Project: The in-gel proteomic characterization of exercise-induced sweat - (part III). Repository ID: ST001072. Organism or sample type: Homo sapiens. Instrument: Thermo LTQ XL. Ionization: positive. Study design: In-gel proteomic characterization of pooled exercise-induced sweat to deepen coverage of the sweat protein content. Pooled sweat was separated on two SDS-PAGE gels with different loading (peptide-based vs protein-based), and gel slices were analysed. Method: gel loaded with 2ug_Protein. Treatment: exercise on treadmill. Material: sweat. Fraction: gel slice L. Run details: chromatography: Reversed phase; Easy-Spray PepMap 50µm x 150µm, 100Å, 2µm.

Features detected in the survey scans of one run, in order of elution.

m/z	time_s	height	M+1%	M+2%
965.261	2332	5.6e4	-	-
758.913	2332	3.9e4	-	-
787.184	2332	2.2e4	-	-
981.665	2332	2.2e4	-	-
963.938	2332	1.9e4	-	-
746.379	2332	1.1e4	-	-
1011.214	2341	4.4e4	96	-
758.662	2341	3.9e4	56	-
604.291	2341	2.1e4	89	-
1141.537	2341	2.0e4	-	-
857.131	2341	1.4e4	-	-
970.660	2341	1.4e4	-	-
760.406	2349	5.7e4	-	-
1162.293	2349	3.4e4	-	-
1018.271	2349	2.6e4	-	-
991.862	2349	2.3e4	-	-
1018.471	2349	2.2e4	-	-
1210.575	2349	1.1e4	-	-
1206.075	2349	1.1e4	-	-
827.684	2358	5.0e4	-	-
1008.077	2358	1.6e4	-	-
821.226	2358	1.0e4	-	-
831.437	2366	5.7e4	-	-
827.432	2366	4.3e4	101	-
1002.035	2366	4.2e4	-	-
605.302	2366	3.2e4	-	-
750.126	2366	2.7e4	-	-
1209.605	2366	2.1e4	-	-
772.943	2366	1.9e4	-	-
1010.041	2366	1.9e4	-	-
1108.550	2366	1.9e4	-	-
994.667	2366	1.5e4	-	-
465.280	2366	1.1e4	-	-
1136.781	2374	6.2e4	-	-
1024.057	2374	2.9e4	-	-
1065.584	2374	2.7e4	-	-
1140.536	2374	2.0e4	-	-
994.860	2374	1.5e4	-	-
970.461	2374	9.7e3	-	-
967.059	2382	9.1e3	-	-
